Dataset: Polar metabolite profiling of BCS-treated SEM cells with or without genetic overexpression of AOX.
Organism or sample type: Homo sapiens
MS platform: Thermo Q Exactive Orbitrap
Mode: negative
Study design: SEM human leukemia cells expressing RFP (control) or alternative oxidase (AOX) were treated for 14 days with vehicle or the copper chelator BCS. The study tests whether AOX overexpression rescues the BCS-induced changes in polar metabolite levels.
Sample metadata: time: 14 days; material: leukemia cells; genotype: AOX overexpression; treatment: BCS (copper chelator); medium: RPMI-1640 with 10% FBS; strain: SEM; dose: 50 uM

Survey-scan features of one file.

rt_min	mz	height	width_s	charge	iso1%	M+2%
18.00	507.835	8.9e5	22	1	41	6
18.00	402.872	8.6e5	23	-	-	-
18.00	180.926	6.2e5	25	-	-	-
18.00	547.827	5.5e5	21	-	-	-
18.00	739.261	5.5e5	19	2	61	-
18.00	352.862	5.2e5	22	-	-	-
18.00	228.942	4.4e5	25	-	-	-
18.00	732.094	4.2e5	19	-	-	-
18.00	124.001	3.2e5	13	-	-	-
18.00	560.818	3.1e5	16	-	-	-
18.00	79.865	2.6e5	9	-	-	-
18.00	984.178	2.6e5	7	-	-	-
18.00	580.313	2.0e5	19	-	-	-
18.00	185.976	2.0e5	21	-	-	-
18.00	103.413	1.8e5	12	-	-	-
18.00	228.840	1.6e5	11	-	-	-
18.00	246.942	1.5e5	8	-	-	-
18.00	720.267	1.1e5	6	-	-	-
18.00	866.725	1.0e5	6	-	-	-
18.00	334.733	9.2e4	7	-	-	-
18.02	256.926	1.1e6	25	-	-	-
18.02	400.923	2.1e5	23	-	-	-
18.02	673.799	2.0e5	16	-	-	-
18.02	600.817	9.8e4	16	-	-	-
18.02	579.811	1.5e6	18	1	9	-
18.02	144.975	1.1e6	31	-	-	-
18.02	189.943	9.6e5	28	-	-	-
18.02	296.920	8.7e5	25	-	-	-
18.02	336.900	8.2e5	25	-	-	-
18.02	666.282	6.5e5	16	-	-	-
18.02	190.943	5.4e5	28	-	-	-
18.02	825.230	5.3e5	19	-	-	-
18.02	228.920	5.1e5	28	-	-	-
18.02	614.804	4.9e5	21	-	-	-
18.02	309.951	4.6e5	22	-	-	-
18.02	228.922	4.3e5	18	-	-	-
18.02	588.836	3.9e5	21	-	-	-
18.02	686.781	3.7e5	17	-	-	-
18.02	845.229	3.6e5	16	2	66	-
18.02	759.765	3.5e5	16	-	-	-
